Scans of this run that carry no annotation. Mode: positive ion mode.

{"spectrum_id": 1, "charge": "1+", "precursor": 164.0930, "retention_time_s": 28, "mz_array": [95.0546,121.0595,122.8727,123.0342,123.0638,136.1026,147.0604,148.0747,149.0404,149.0600], "intensity_array": [100,67,45,51,90,57,81,69,93,54]}

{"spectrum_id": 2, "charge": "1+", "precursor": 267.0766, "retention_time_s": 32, "mz_array": [84.9473,125.0914,178.8680,183.0176,203.0643,204.0635,211.1227,225.0263,248.9965,249.9986], "intensity_array": [24,42,67,53,93,63,55,21,100,19]}

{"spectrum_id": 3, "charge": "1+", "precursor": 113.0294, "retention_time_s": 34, "mz_array": [55.0331,68.0420,69.0493,70.0562,70.9862,71.9947,78.0274,80.0419,81.0499,85.0019], "intensity_array": [40,29,30,30,100,30,29,71,30,85]}

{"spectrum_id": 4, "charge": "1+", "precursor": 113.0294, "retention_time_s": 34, "mz_array": [54.0272,57.9287,58.9682,58.9882,61.0013,63.0162,68.9727,72.9272,78.0263,85.0012], "intensity_array": [100,67,79,49,55,76,70,65,55,61]}

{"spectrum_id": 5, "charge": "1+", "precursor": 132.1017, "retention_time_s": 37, "mz_array": [58.0626,59.0724,60.0785,73.0247,77.0375,78.0450,106.0505,107.0518,116.0446,132.0995], "intensity_array": [100,52,23,35,33,37,17,30,10,54]}

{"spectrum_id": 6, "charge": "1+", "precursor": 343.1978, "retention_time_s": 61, "mz_array": [226.1185,240.1049,241.0252,269.9459,273.1553,299.1797,313.1170,313.1479,316.0578,343.1971], "intensity_array": [4,3,2,2,4,2,3,3,2,100]}

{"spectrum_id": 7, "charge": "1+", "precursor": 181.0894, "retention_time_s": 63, "mz_array": [56.0444,70.0584,77.0306,101.0296,125.0659,126.0386,127.0478,128.0396,153.0483,154.0551], "intensity_array": [19,100,20,25,10,12,32,19,10,19]}

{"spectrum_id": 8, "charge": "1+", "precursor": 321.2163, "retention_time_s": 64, "mz_array": [55.0427,70.0544,71.0625,72.0698,79.0415,91.0406,96.0671,107.0705,124.0981,142.1098], "intensity_array": [11,52,100,34,12,14,19,12,45,37]}

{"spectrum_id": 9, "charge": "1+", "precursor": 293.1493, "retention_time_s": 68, "mz_array": [147.0892,148.0927,260.0585], "intensity_array": [100,16,3]}

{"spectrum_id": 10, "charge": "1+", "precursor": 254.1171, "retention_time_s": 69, "mz_array": [112.1075,120.8818,140.0642,144.0424,169.1396,198.0948,203.2308,226.0829,237.0928,239.0907], "intensity_array": [19,15,51,15,25,39,14,24,16,100]}

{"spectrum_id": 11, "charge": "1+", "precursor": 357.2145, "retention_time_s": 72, "mz_array": [195.0482,200.0534,224.1104,258.1397,261.1432], "intensity_array": [100,87,86,70,50]}

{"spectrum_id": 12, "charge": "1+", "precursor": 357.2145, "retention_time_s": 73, "mz_array": [70.0571,121.0153,147.0295,167.0750,225.1144,254.1209,258.1342,288.0733,339.1946,340.1384], "intensity_array": [85,100,35,32,30,27,29,97,51,29]}

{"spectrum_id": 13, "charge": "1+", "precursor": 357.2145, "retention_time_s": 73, "mz_array": [69.0244,72.0715,115.0428,116.0468,140.0486,211.0425,216.0911,226.1058,228.0931,278.1100], "intensity_array": [46,100,38,54,41,58,42,42,60,58]}

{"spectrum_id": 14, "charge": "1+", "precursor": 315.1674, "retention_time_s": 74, "mz_array": [72.0750,89.0525,162.0818,163.0900,169.9729,233.1515,255.1424,256.1380,256.1686,257.1377], "intensity_array": [31,41,66,47,14,34,100,34,15,13]}

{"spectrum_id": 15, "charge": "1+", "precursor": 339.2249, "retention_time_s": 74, "mz_array": [89.0429,123.0370,280.1408,309.1070,323.1234,324.1262,336.0739], "intensity_array": [38,46,100,54,14,42,53]}

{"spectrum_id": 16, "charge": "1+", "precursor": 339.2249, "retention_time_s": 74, "mz_array": [97.0695,111.0837,124.0396,140.0736,194.0649,201.1258,209.9948,210.0451,291.0526,297.0519], "intensity_array": [56,31,63,55,42,100,22,56,37,26]}

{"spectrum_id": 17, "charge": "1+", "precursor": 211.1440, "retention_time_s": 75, "mz_array": [70.0589,86.0881,102.0825,112.0661,129.0936,140.1315,166.1129,170.0194,195.1406,196.1165], "intensity_array": [37,48,29,29,30,22,21,100,35,17]}

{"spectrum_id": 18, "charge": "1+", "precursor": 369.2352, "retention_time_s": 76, "mz_array": [323.1129,323.1627,337.1899,338.1995,339.1989], "intensity_array": [7,4,100,9,6]}

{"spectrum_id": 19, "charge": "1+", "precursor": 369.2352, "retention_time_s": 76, "mz_array": [337.1935,338.1967,339.2044], "intensity_array": [100,17,4]}

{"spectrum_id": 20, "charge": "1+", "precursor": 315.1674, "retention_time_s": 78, "mz_array": [55.0511,78.0376,117.0674,120.0755,132.0719,142.1176,146.0906,150.0494,156.0834,172.1152], "intensity_array": [40,36,41,100,39,39,39,33,32,36]}

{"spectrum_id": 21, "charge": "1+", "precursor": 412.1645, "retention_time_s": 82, "mz_array": [182.0476,266.1062,267.1055,328.1031,412.1622], "intensity_array": [13,82,9,3,100]}

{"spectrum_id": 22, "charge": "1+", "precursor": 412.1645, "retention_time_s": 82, "mz_array": [67.0534,165.0215,175.0931,181.0476,182.0477,183.0485,231.0680,248.0955,266.1015], "intensity_array": [4,4,3,5,100,8,5,18,13]}

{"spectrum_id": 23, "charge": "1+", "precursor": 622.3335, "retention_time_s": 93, "mz_array": [162.0901,175.0838,204.1019,330.1541,384.2125,562.3210,563.3118,594.1202,606.3223,622.3339], "intensity_array": [1,1,1,3,1,1,1,1,1,100]}

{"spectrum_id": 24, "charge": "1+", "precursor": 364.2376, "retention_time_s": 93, "mz_array": [59.0466,143.0577,144.0655,203.0442,217.0855,264.1133,337.0579,364.2380], "intensity_array": [1,1,1,1,1,1,1,100]}

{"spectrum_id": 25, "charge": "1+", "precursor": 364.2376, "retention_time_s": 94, "mz_array": [118.0640,238.0953,251.1057,252.1098,253.1234,264.1117,265.1121,349.2128,350.2127,364.2357], "intensity_array": [44,24,74,58,32,99,27,100,34,93]}

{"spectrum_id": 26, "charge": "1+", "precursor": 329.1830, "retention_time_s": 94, "mz_array": [186.1390,195.0894,215.0588,248.0343,267.9415,269.2210,287.1704,299.0202,302.1864,329.1805], "intensity_array": [8,21,19,6,10,9,5,14,8,100]}

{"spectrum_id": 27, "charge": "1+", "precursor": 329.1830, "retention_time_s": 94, "mz_array": [81.0670,124.9459,152.1092,212.1075,219.1467,220.0833,239.1048,240.1725,287.1411,315.1416], "intensity_array": [98,75,79,50,78,89,100,65,51,67]}

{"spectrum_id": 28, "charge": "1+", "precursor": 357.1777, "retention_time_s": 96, "mz_array": [73.0825,114.0886,121.0802,162.0946,164.0598,226.0785,257.1158,275.1746,297.1571,357.1786], "intensity_array": [3,3,2,2,4,4,2,4,22,100]}

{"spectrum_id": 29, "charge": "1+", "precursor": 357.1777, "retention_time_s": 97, "mz_array": [114.0914,142.0848,149.1018,162.0859,182.1581,243.1179,257.1186,297.1568,339.1618,357.1768], "intensity_array": [26,24,18,12,20,15,14,27,13,100]}

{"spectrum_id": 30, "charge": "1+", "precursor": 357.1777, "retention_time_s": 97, "mz_array": [72.0789,96.0780,114.0836,120.0428,137.0551,168.0602,216.1439,276.1103,277.9749,284.1049], "intensity_array": [100,22,9,20,7,14,17,10,7,12]}

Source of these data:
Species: Antarctic bacteria
Acquired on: Agilent QTOF
Treatment: untreated control
Medium: GYA
Title: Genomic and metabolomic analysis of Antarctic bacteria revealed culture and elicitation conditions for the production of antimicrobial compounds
